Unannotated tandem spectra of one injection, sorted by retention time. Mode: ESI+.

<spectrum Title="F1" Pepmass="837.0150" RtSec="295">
<MZ>379.2973 504.3121 505.3191 506.3126 520.3057 522.3217 523.3253 524.3217 540.3364 541.3444 562.3225 580.2884 580.3298 614.3043</MZ>
<relInt>8 54 17 7 5 100 28 8 6 3 3 3 7 4</relInt>
</spectrum>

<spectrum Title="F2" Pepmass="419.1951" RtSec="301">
<MZ>105.0361 119.0504 133.0676 141.0738 155.0476 155.0888 169.0669 183.0818 184.0854 188.1087</MZ>
<relInt>5 6 5 3 4 6 33 100 14 3</relInt>
</spectrum>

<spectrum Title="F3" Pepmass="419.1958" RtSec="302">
<MZ>105.0373 119.0523 133.0662 155.0527 155.0863 169.0664 173.1006 174.0940 183.0817 184.0880</MZ>
<relInt>4 6 9 14 5 44 3 4 100 17</relInt>
</spectrum>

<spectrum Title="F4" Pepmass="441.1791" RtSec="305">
<MZ>145.0622 155.0509 156.0527 177.0705 205.0649 206.0713</MZ>
<relInt>3 100 11 8 79 11</relInt>
</spectrum>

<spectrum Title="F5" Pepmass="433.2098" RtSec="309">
<MZ>103.0546 105.0766 119.0883 133.0643 147.0833 148.0875 155.0534 156.0529 157.0593 169.0680 181.0674 183.0782 195.0809 433.2149</MZ>
<relInt>8 8 9 33 100 9 31 7 11 49 25 39 26 8</relInt>
</spectrum>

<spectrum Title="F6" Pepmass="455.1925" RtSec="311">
<MZ>115.0525 145.0605 155.0506 156.0538 157.0571 159.0816 169.0673 170.0730 193.0595 207.0723 241.1353 305.1659 453.1735 455.1979</MZ>
<relInt>4 6 66 10 3 5 100 17 4 8 3 3 4 7</relInt>
</spectrum>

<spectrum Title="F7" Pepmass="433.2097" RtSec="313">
<MZ>119.0884 133.0674 134.0704 147.0818 148.0882 155.0538 156.0551 159.0779 169.0679 170.0631 183.0808 197.0955 219.0787 413.3054</MZ>
<relInt>11 52 11 54 8 40 7 7 100 9 19 30 9 8</relInt>
</spectrum>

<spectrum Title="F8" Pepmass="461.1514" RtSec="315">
<MZ>145.0689 155.0500 156.0572 157.0724 159.1201 169.0660 175.0236 176.0270 201.1634 208.0592 208.0845 213.1668 225.0388 425.3035</MZ>
<relInt>5 48 10 5 5 6 100 13 7 6 5 7 8 7</relInt>
</spectrum>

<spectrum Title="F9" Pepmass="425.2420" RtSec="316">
<MZ>131.0861 133.0721 141.0698 145.1039 147.0794 155.0520 159.0826 161.0926 169.0660 170.0698 173.1369 183.0797 253.1939 254.1994</MZ>
<relInt>5 10 8 5 14 12 40 5 100 19 5 9 7 5</relInt>
</spectrum>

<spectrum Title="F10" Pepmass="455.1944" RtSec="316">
<MZ>141.0727 155.0515 156.0530 169.0665 170.0704 219.0814</MZ>
<relInt>9 55 7 100 16 4</relInt>
</spectrum>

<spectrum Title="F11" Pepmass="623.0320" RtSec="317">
<MZ>289.9440 291.9428 331.9549 351.9630 393.9716 413.9770 415.9681 455.9904 475.9923 477.9916 540.0062 541.0118 558.0172 623.0317</MZ>
<relInt>8 7 11 10 27 18 10 19 23 42 100 14 31 91</relInt>
</spectrum>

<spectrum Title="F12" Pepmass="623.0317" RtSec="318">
<MZ>289.9409 331.9457 351.9607 393.9686 413.9757 415.9745 455.9878 475.9929 477.9900 540.0060 541.0078 558.0169 559.0189 623.0322</MZ>
<relInt>7 11 8 25 12 14 20 22 38 100 11 36 6 93</relInt>
</spectrum>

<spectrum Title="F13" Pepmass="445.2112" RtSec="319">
<MZ>133.0643 145.0660 147.0789 155.0512 156.0517 159.0827 160.0861 161.0913 169.0648 170.0680 181.0684 183.0817 197.1017 209.0993</MZ>
<relInt>4 32 6 61 5 100 10 4 37 7 6 9 5 5</relInt>
</spectrum>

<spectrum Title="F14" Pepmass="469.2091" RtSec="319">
<MZ>141.0714 142.0746 153.0698 155.0513 169.0653 170.0702 181.0664 183.0816 184.0785 219.0830 267.1452 395.3064 397.3032 467.1973</MZ>
<relInt>15 5 6 5 100 28 14 7 8 5 6 5 5 8</relInt>
</spectrum>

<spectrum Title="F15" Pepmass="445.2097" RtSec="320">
<MZ>133.0651 145.0658 146.0729 147.0573 147.0815 155.0509 156.0571 159.0821 160.0860 161.0942 169.0666 170.0696 173.1283 183.0829</MZ>
<relInt>5 27 4 4 15 44 5 100 12 4 29 6 3 13</relInt>
</spectrum>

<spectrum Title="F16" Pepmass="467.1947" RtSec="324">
<MZ>103.0574 141.0696 145.0636 155.0495 156.0546 159.0821 169.0688 175.0225 181.0661 182.0722 183.0803 184.0744 250.1132 285.2458</MZ>
<relInt>11 12 11 83 14 17 56 17 87 15 27 100 10 10</relInt>
</spectrum>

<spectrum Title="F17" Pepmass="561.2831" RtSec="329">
<MZ>142.9401 148.0068 160.9532 441.3339 442.3201 506.3243 526.2955 528.3099 561.2773</MZ>
<relInt>100 19 5 14 3 5 5 12 22</relInt>
</spectrum>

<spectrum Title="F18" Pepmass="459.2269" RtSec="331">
<MZ>141.0739 147.0830 155.0517 159.0820 160.0847 161.0968 169.0661 170.0701 173.0981 181.0669 183.0803 210.0425 228.1434 459.2215</MZ>
<relInt>4 7 5 100 14 3 87 11 10 3 8 12 4 3</relInt>
</spectrum>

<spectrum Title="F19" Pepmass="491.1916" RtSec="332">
<MZ>155.0481 169.0659 177.0685 183.0896 184.0728 205.0656 206.0712 263.1188 277.0706 277.1278 278.1178 306.0985 397.3057 491.1934</MZ>
<relInt>40 23 7 8 40 100 24 5 8 87 26 5 5 78</relInt>
</spectrum>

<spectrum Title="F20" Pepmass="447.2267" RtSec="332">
<MZ>141.0724 147.0819 148.0847 155.0525 159.0829 161.0988 169.0648 170.0702 183.0814</MZ>
<relInt>9 54 5 16 29 13 100 15 7</relInt>
</spectrum>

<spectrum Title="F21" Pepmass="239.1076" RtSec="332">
<MZ>165.0707 167.0871 169.0691 178.0761 179.0828 180.0948 181.0686 181.0984 182.0742 193.0968 195.1155 196.0856 197.0933 221.0966</MZ>
<relInt>78 12 9 26 9 100 10 16 39 13 36 9 40 14</relInt>
</spectrum>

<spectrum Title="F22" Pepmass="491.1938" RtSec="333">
<MZ>104.1083 125.0016 155.0513 156.0587 169.0656 177.0694 184.0733 189.0419 195.0500 205.0664 206.0681 277.1285 311.2670 491.1955</MZ>
<relInt>15 5 34 5 10 7 85 5 4 100 12 18 5 13</relInt>
</spectrum>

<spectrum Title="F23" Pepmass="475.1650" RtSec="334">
<MZ>115.0586 141.0722 155.0486 156.0539 159.0817 160.0787 169.0659 170.0705 173.0985 175.0220 176.0310 183.0828 184.0840 189.0354</MZ>
<relInt>4 6 14 4 16 5 100 17 9 34 6 13 5 14</relInt>
</spectrum>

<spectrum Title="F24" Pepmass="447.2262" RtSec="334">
<MZ>141.0695 147.0822 155.0496 156.0524 159.0816 160.0864 161.0975 169.0648 170.0713 171.0726 175.0100 183.0801 189.0410 230.1518</MZ>
<relInt>6 50 53 8 62 6 75 100 14 9 7 7 9 6</relInt>
</spectrum>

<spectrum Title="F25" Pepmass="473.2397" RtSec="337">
<MZ>147.0796 155.0482 159.0810 169.0663 170.0714 171.0808 173.0972 174.1030 175.0248 181.0663 183.0809 193.0645 239.0513 471.3056</MZ>
<relInt>16 18 100 65 23 23 93 19 29 43 36 23 16 44</relInt>
</spectrum>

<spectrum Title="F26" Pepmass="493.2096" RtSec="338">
<MZ>104.1083 155.0515 169.0659 170.0686 175.0234 183.0892 184.0720 189.0338 193.0666 194.0700 195.0456 207.0790 209.0625 491.1855</MZ>
<relInt>11 28 100 18 14 10 55 16 63 12 16 48 28 11</relInt>
</spectrum>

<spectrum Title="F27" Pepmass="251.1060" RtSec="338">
<MZ>165.0708 178.0796 179.0860 190.0659 190.0813 191.0906 192.0507 192.0946 193.0959 205.1018 206.1095 207.1141 208.1175 233.0919</MZ>
<relInt>5 7 14 5 6 21 6 100 21 9 6 15 4 5</relInt>
</spectrum>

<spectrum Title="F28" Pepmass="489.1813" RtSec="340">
<MZ>105.0728 147.0853 169.0683 169.0975 173.1017 175.0243 181.0651 183.0799 184.0876 189.0034 189.0373 195.0850 275.1297 463.1848</MZ>
<relInt>8 24 57 9 11 30 14 100 21 9 100 10 8 9</relInt>
</spectrum>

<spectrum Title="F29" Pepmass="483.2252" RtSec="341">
<MZ>155.0883 159.0853 169.0665 170.0687 183.0809 184.0842 197.0968 205.0687</MZ>
<relInt>4 6 40 5 100 11 5 4</relInt>
</spectrum>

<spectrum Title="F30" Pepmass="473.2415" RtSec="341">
<MZ>131.0900 147.0807 155.0865 159.0815 161.1010 169.0338 169.0688 170.0704 171.0832 173.0971 174.0981 181.0640 183.0798 184.0813</MZ>
<relInt>8 10 12 46 21 6 47 10 6 69 8 6 100 9</relInt>
</spectrum>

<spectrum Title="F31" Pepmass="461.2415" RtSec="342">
<MZ>105.0749 141.0656 147.0829 155.0502 159.0842 161.0981 169.0658 170.0697 173.0996 175.1133 183.0428 183.0810 184.0880 458.3283</MZ>
<relInt>8 10 12 12 15 100 96 15 12 12 9 52 14 15</relInt>
</spectrum>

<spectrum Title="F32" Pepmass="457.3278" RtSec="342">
<MZ>141.0172 152.1145 155.0466 159.0865 161.0977 167.0560 169.0672 175.0249 183.0818 220.9972 382.2321 391.0464 455.2983 457.3246</MZ>
<relInt>6 6 6 9 7 7 25 9 13 6 6 6 11 100</relInt>
</spectrum>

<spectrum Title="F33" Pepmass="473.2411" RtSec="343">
<MZ>147.0855 155.0840 159.0816 160.0864 163.0800 169.0671 173.0606 173.0993 174.1052 175.1050 183.0817 184.0857 195.0796 219.0738</MZ>
<relInt>10 9 44 11 5 42 5 65 11 6 100 17 6 4</relInt>
</spectrum>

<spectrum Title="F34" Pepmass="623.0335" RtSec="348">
<MZ>289.9405 331.9515 351.9519 393.9703 413.9772 415.9718 455.9872 457.9797 475.9884 477.9879 540.0061 541.0090 558.0166 623.0319</MZ>
<relInt>7 13 9 28 16 19 24 7 22 35 100 13 38 85</relInt>
</spectrum>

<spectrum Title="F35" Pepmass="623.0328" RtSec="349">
<MZ>289.9432 331.9519 351.9597 393.9686 413.9763 415.9736 455.9850 457.9844 475.9937 477.9876 540.0055 541.0108 558.0173 623.0312</MZ>
<relInt>7 14 12 22 17 17 23 11 25 42 100 13 31 86</relInt>
</spectrum>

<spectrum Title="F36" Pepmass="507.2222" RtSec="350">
<MZ>155.0523 169.0651 170.0729 183.0802 184.0471 184.0727 193.0657 195.0437 195.0779 207.0819 208.0857 209.0663 210.0608 507.2231</MZ>
<relInt>24 100 11 23 10 50 14 10 14 55 12 35 9 11</relInt>
</spectrum>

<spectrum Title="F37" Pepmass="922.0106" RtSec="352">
<MZ>104.1081 183.0886 279.0285 297.2029 301.1379 302.1400 348.0746 459.2329 462.2724 476.2052 518.3340 693.3417 769.0675 922.0164</MZ>
<relInt>13 6 5 7 7 5 5 6 6 7 7 6 6 100</relInt>
</spectrum>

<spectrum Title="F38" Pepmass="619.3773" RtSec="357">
<MZ>289.9442 291.9399 331.9543 351.9503 393.9665 413.9789 415.9731 455.9881 457.9851 475.9958 477.9889 540.0063 541.0089 558.0151</MZ>
<relInt>11 5 12 7 20 15 10 24 8 27 43 100 8 33</relInt>
</spectrum>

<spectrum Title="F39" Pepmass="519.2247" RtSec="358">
<MZ>104.1072 125.0035 155.0838 169.0627 183.0807 184.0735 197.0965 207.0869 219.0810 220.0789 233.0926 338.2526 459.2465 486.2769</MZ>
<relInt>8 5 5 29 9 100 8 8 47 10 5 6 6 5</relInt>
</spectrum>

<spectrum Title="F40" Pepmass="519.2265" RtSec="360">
<MZ>104.1076 128.0278 148.0016 169.0664 170.0708 183.0840 184.0233 184.0741 219.0786 221.0912 233.0821 313.2644 339.2801 459.2311</MZ>
<relInt>11 5 10 8 5 10 6 100 28 8 5 5 6 5</relInt>
</spectrum>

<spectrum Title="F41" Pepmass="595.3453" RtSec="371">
<MZ>149.1015 184.0739 185.0411 201.1698 233.1763 256.1698 299.0166 345.1574 403.0721 495.2510 537.3453 538.3409 577.3841 595.3468</MZ>
<relInt>1 2 1 1 1 1 1 1 1 1 8 2 1 100</relInt>
</spectrum>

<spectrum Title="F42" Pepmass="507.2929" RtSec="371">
<MZ>104.1077 105.1072 128.0272 169.0479 184.0768 185.0361 202.0427 211.0181 327.3065 369.0843 404.7835 449.2833 450.2980 507.2904</MZ>
<relInt>6 2 2 2 22 3 2 2 2 2 2 9 3 100</relInt>
</spectrum>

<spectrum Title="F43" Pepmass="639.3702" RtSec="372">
<MZ>172.1930 181.0108 184.0730 226.9509 271.0424 304.9963 355.0866 391.1736 459.2208 463.3181 495.1618 581.3675 639.3716</MZ>
<relInt>3 4 23 4 4 4 4 4 3 6 4 7 100</relInt>
</spectrum>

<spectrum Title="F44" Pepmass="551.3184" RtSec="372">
<MZ>183.0778 184.0792 185.0490 185.0776 196.1279 206.1328 263.2012 302.1667 316.1603 341.2121 493.3075 494.2941 494.3364 551.3166</MZ>
<relInt>3 9 3 3 3 2 2 2 2 2 9 3 3 100</relInt>
</spectrum>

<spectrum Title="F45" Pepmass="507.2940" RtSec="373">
<MZ>104.0628 104.1137 124.9957 173.1375 184.0735 185.0762 209.0549 270.1716 371.1729 379.1868 416.1015 449.2816 504.3373 507.2927</MZ>
<relInt>5 5 5 6 23 7 5 5 6 5 6 5 5 100</relInt>
</spectrum>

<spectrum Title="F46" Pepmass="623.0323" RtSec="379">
<MZ>289.9445 331.9543 351.9579 393.9674 413.9759 415.9742 455.9871 457.9807 475.9947 477.9849 540.0061 541.0066 558.0173 623.0322</MZ>
<relInt>9 16 12 23 15 20 24 8 31 42 100 14 32 99</relInt>
</spectrum>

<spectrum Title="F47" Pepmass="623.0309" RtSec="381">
<MZ>287.9492 289.9426 331.9565 351.9580 393.9690 413.9739 415.9688 455.9794 475.9951 477.9887 540.0048 541.0039 558.0189 623.0345</MZ>
<relInt>9 8 15 8 23 15 19 20 25 45 100 11 42 100</relInt>
</spectrum>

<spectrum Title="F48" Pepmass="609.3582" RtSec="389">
<MZ>169.0553 185.0366 187.0589 191.1066 383.7024 551.3519 552.3668 609.3597</MZ>
<relInt>3 3 3 3 3 11 3 100</relInt>
</spectrum>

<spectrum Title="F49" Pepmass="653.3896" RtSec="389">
<MZ>184.0368 184.0708 199.0901 242.9479 288.0899 367.2245 378.0132 588.2363 595.3463 595.3825 653.3846</MZ>
<relInt>3 4 3 4 3 4 3 4 5 7 100</relInt>
</spectrum>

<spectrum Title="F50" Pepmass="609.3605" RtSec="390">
<MZ>253.0774 315.1916 551.3358 551.3715 552.3588 580.8629 609.3623</MZ>
<relInt>4 3 7 7 4 3 100</relInt>
</spectrum>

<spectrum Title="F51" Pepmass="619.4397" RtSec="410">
<MZ>289.9368 290.9290 331.9532 351.9623 393.9692 413.9793 415.9690 455.9867 475.9914 477.9850 540.0053 541.0110 558.0165 619.4368</MZ>
<relInt>9 9 16 11 24 17 18 24 25 50 100 16 39 26</relInt>
</spectrum>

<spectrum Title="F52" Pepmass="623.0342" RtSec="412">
<MZ>289.9454 329.9627 331.9574 351.9574 393.9730 413.9779 415.9709 455.9872 475.9973 477.9871 540.0058 541.0100 558.0171 623.0354</MZ>
<relInt>10 8 17 14 30 20 18 25 24 44 100 11 33 83</relInt>
</spectrum>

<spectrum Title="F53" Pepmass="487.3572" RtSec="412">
<MZ>180.0644 184.0821 459.2333 487.3614</MZ>
<relInt>4 4 4 100</relInt>
</spectrum>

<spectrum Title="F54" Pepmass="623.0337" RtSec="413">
<MZ>289.9473 331.9493 351.9601 393.9716 413.9781 415.9696 455.9876 457.9800 475.9983 477.9945 540.0071 541.0081 558.0195 623.0330</MZ>
<relInt>11 11 15 21 14 17 28 9 26 41 100 20 35 95</relInt>
</spectrum>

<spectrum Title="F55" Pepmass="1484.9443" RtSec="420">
<MZ>186.0657 204.0878 205.0902 226.9385 274.0899 292.0983 366.0951 366.1366 367.1371 529.2004 666.6037 666.6624 667.5919 829.6602</MZ>
<relInt>15 100 10 8 8 13 9 23 7 7 11 9 8 7</relInt>
</spectrum>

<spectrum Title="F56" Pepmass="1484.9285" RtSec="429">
<MZ>186.0800 204.0884 205.0912 226.9527 274.0883 292.1041 353.2661 366.1395 367.1374 528.1916 666.5879 666.6384 667.6213 819.2632</MZ>
<relInt>9 100 9 4 5 18 4 16 6 10 7 10 5 4</relInt>
</spectrum>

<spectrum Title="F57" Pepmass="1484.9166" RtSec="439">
<MZ>186.0780 204.0889 205.0778 205.0886 222.1019 274.0917 292.1069 366.1316 367.1438 528.1790 648.6278 666.5671 666.6326 667.6475</MZ>
<relInt>11 100 5 7 10 14 11 30 6 6 4 6 11 14</relInt>
</spectrum>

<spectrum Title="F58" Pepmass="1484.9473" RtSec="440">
<MZ>138.0529 186.0804 204.0863 205.0960 206.0860 274.0841 292.1060 366.0690 366.1384 367.1451 657.2498 666.6337 667.6511 668.6257</MZ>
<relInt>10 10 100 11 6 6 10 5 36 11 6 24 10 6</relInt>
</spectrum>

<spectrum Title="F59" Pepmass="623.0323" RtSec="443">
<MZ>289.9425 331.9549 351.9553 393.9703 413.9716 415.9718 455.9854 475.9910 477.9872 540.0044 541.0063 558.0149 559.0176 623.0347</MZ>
<relInt>12 18 12 35 16 11 27 23 34 100 10 36 8 82</relInt>
</spectrum>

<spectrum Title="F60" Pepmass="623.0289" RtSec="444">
<MZ>331.9444 351.9614 393.9664 413.9790 415.9666 455.9831 457.9914 475.9926 477.9893 539.8957 540.0054 541.0054 558.0184 623.0339</MZ>
<relInt>10 11 23 21 18 22 11 19 41 10 100 15 33 99</relInt>
</spectrum>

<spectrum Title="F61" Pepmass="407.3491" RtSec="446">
<MZ>134.9976 183.9985 184.0745 185.0740 264.2267 264.2636 265.2805 331.3123</MZ>
<relInt>5 4 100 5 11 44 8 4</relInt>
</spectrum>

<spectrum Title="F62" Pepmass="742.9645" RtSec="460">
<MZ>144.0557 184.0740 186.0777 200.9539 204.0883 264.2642 274.0888 300.2799 318.3054 381.2969 382.2978 383.2947 648.6299 649.6287</MZ>
<relInt>4 4 5 10 8 4 5 4 4 100 34 6 5 4</relInt>
</spectrum>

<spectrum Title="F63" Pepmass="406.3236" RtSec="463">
<MZ>96.0724 124.9985 135.0004 184.0424 184.0724 185.0776 264.2662 265.2536 265.2801 360.3275</MZ>
<relInt>5 8 9 10 100 8 47 7 8 7</relInt>
</spectrum>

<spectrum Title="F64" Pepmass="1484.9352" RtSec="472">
<MZ>126.0482 186.0742 204.0873 205.0924 222.0919 226.9471 274.0901 292.1013 366.1340 367.1280 528.1851 657.2279 666.6379 667.6221</MZ>
<relInt>6 11 100 13 5 6 10 11 27 6 5 7 22 6</relInt>
</spectrum>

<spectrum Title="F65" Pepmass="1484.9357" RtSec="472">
<MZ>144.0686 186.0785 204.0881 205.0898 274.0935 292.1035 366.0933 366.1413 367.1253 528.2016 666.6312 667.6283 819.2952 828.6757</MZ>
<relInt>8 20 100 13 9 17 6 35 8 7 21 7 7 7</relInt>
</spectrum>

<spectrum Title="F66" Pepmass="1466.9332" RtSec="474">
<MZ>138.0561 144.0712 186.0778 204.0874 205.0884 226.9557 274.0869 292.0967 366.1378 367.1335 630.6283 631.5947 631.6317 793.6616</MZ>
<relInt>5 4 9 100 13 6 7 8 23 5 7 5 11 5</relInt>
</spectrum>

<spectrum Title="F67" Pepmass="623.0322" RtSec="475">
<MZ>269.9318 289.9467 331.9527 351.9583 393.9681 413.9766 415.9716 455.9853 475.9922 477.9855 540.0047 541.0130 558.0167 623.0305</MZ>
<relInt>10 23 30 15 42 24 16 32 34 54 100 15 41 94</relInt>
</spectrum>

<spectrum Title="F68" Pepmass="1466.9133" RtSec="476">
<MZ>144.0712 168.0739 186.0750 204.0860 205.0887 226.9573 274.0947 292.1033 366.1369 367.1417 630.6205 631.6253 649.6385 819.2748</MZ>
<relInt>8 7 12 100 23 13 9 12 41 8 13 10 8 9</relInt>
</spectrum>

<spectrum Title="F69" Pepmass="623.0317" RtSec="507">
<MZ>216.9187 269.9427 331.9543 351.9576 393.9719 413.9786 415.9635 455.9897 475.9955 477.9879 540.0054 540.9957 558.0118 623.0341</MZ>
<relInt>19 13 16 15 26 14 17 18 22 57 85 17 50 100</relInt>
</spectrum>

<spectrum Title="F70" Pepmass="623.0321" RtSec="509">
<MZ>289.9447 331.9540 351.9598 393.9644 413.9812 415.9744 455.9807 475.9982 477.9823 539.9167 540.0093 541.0183 558.0195 623.0259</MZ>
<relInt>15 17 14 21 24 17 28 23 41 18 76 26 36 100</relInt>
</spectrum>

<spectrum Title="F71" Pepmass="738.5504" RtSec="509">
<MZ>135.0045 158.9717 184.0763 200.9491 216.9128 226.9248 226.9533 270.9615 293.9776 337.1085 450.8605 484.2869 484.3345 738.5458</MZ>
<relInt>4 3 3 5 3 3 3 4 2 3 2 3 2 100</relInt>
</spectrum>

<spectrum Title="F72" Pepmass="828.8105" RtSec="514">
<MZ>146.9789 158.9690 184.0727 200.9581 208.0011 216.9251 218.9178 226.9498 294.8540 354.9390 362.9214 422.9409 446.8134 490.7969</MZ>
<relInt>6 7 100 17 7 8 6 28 6 6 11 7 6 5</relInt>
</spectrum>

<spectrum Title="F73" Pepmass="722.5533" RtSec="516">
<MZ>135.0049 158.9644 174.9482 184.0725 200.9522 203.0110 203.0533 216.9284 226.9514 242.9363 244.9763 310.9353 542.4946 722.5532</MZ>
<relInt>4 2 3 3 4 2 2 2 6 2 3 3 2 100</relInt>
</spectrum>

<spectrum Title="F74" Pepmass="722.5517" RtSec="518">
<MZ>135.0053 184.0711 200.9525 203.0517 226.9523 244.9730 542.4803 560.4950 722.5514</MZ>
<relInt>1 1 1 2 1 1 1 2 100</relInt>
</spectrum>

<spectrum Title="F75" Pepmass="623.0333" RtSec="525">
<MZ>158.9684 200.9477 216.9251 226.9503 393.9763 413.9732 455.9873 475.9999 477.9847 479.0067 540.0064 540.9966 558.0129 623.0332</MZ>
<relInt>24 21 18 31 24 17 14 27 38 12 95 16 27 100</relInt>
</spectrum>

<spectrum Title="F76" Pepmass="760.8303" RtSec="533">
<MZ>158.9658 184.0750 185.0804 200.9495 216.9237 218.8912 218.9193 226.9518 294.9414 336.9250 352.8651 352.9005 353.9240 437.1866</MZ>
<relInt>16 100 7 27 37 8 9 64 5 14 9 14 6 6</relInt>
</spectrum>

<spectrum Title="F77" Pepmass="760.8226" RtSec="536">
<MZ>158.9678 184.0745 200.9508 216.9250 218.9153 226.9536 284.9211 294.9382 352.8061 352.8867 354.9027 362.9266 404.9040 421.8907</MZ>
<relInt>33 54 22 48 12 100 7 8 8 17 7 10 7 7</relInt>
</spectrum>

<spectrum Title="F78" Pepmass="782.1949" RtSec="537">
<MZ>158.9627 174.9586 184.0641 200.9515 216.9226 218.9180 226.9538 336.9285 378.9147 420.8933 447.3203 599.5339 599.5738 782.1938</MZ>
<relInt>12 12 8 25 12 9 19 9 6 7 8 6 8 100</relInt>
</spectrum>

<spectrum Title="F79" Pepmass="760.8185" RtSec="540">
<MZ>158.9670 184.0750 200.9522 216.9259 218.9204 226.9524 270.9706 294.9433 336.9260 352.8865 352.9236 368.8700 420.8821 476.2228</MZ>
<relInt>21 45 27 37 15 100 7 14 8 16 13 7 16 7</relInt>
</spectrum>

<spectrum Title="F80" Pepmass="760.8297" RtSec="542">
<MZ>158.9625 184.0737 185.0759 200.9509 216.9202 218.9204 226.9541 294.9387 326.8972 352.8918 420.8810 430.9078 476.2750 484.9711</MZ>
<relInt>18 43 9 22 42 11 100 6 7 13 8 6 6 5</relInt>
</spectrum>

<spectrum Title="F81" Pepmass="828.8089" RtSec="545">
<MZ>158.9657 184.0732 200.9431 216.9256 218.9207 226.9535 270.9829 294.9395 336.9209 352.8982 354.8819 362.8471 362.9365 420.8901</MZ>
<relInt>25 31 13 37 11 100 9 27 11 21 10 9 10 18</relInt>
</spectrum>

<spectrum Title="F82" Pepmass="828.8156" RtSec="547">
<MZ>158.9628 184.0758 200.9509 216.9257 218.9187 226.9060 226.9519 316.8761 352.9025 354.8342 362.9274 420.8652 430.8896 452.8430</MZ>
<relInt>19 21 21 51 11 11 100 7 25 8 12 13 7 9</relInt>
</spectrum>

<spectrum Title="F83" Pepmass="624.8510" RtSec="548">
<MZ>158.9671 200.9525 216.9269 218.9184 226.9517 393.9676 415.9613 455.9906 475.9833 540.0056 621.8962 621.9488 622.0278 623.0369</MZ>
<relInt>18 11 14 5 22 9 5 6 5 15 6 14 100 21</relInt>
</spectrum>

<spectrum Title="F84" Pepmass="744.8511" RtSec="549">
<MZ>135.0029 158.9701 177.0701 200.8966 200.9520 216.9242 226.9506 270.9790 336.8881 336.9250 347.0401 391.1801 404.9173 472.9050</MZ>
<relInt>8 9 8 6 100 11 30 10 14 21 7 5 5 7</relInt>
</spectrum>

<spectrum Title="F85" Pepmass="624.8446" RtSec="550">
<MZ>158.9651 200.9470 216.9242 218.9203 226.9513 245.9430 393.9690 475.9974 477.9863 540.0062 558.0170 621.9040 622.0311 623.0337</MZ>
<relInt>11 6 20 6 16 3 5 3 8 18 5 7 100 20</relInt>
</spectrum>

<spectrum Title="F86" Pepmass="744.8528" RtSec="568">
<MZ>135.0041 158.9666 200.9523 201.9562 216.9225 226.9547 227.9543 268.9454 270.9457 270.9731 326.8941 336.9198 404.8967 472.8856</MZ>
<relInt>10 10 100 7 9 31 6 8 7 23 7 24 10 6</relInt>
</spectrum>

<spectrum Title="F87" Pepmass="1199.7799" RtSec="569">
<MZ>226.9500 294.9386 362.9030 420.8969 462.8874 472.8885 498.9009 540.8887 656.8197 724.7757 760.7985 795.5980 1197.7570 1199.7826</MZ>
<relInt>55 16 9 8 7 9 8 7 9 8 9 7 12 100</relInt>
</spectrum>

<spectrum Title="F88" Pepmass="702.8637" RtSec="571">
<MZ>158.9654 216.9263 226.8846 226.9530 228.9583 294.9362 362.9208 430.9110 569.3785</MZ>
<relInt>26 5 6 100 3 5 11 11 3</relInt>
</spectrum>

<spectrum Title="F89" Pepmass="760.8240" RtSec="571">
<MZ>158.9665 184.0534 184.0795 200.9526 216.9219 218.9179 226.9528 294.9349 336.9266 352.8863 354.8988 362.8963 420.8822 430.9105</MZ>
<relInt>19 5 5 21 42 13 100 11 9 11 7 5 8 5</relInt>
</spectrum>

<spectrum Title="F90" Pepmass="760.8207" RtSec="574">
<MZ>158.9658 184.0714 200.9462 216.9244 218.9153 226.9523 270.9791 284.9094 286.9009 352.8962 355.0649 420.8686 420.8952 430.9024</MZ>
<relInt>39 15 12 57 21 100 7 7 10 25 6 9 9 6</relInt>
</spectrum>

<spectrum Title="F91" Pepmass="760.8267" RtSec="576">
<MZ>135.0035 158.9684 200.9526 216.8685 216.9239 218.9222 226.8915 226.9522 294.9072 352.9000 354.8924 362.8972 420.8574 420.8917</MZ>
<relInt>8 29 21 4 67 22 5 100 4 17 6 4 8 12</relInt>
</spectrum>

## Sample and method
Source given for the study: animalia
Acquired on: maXis
Preparation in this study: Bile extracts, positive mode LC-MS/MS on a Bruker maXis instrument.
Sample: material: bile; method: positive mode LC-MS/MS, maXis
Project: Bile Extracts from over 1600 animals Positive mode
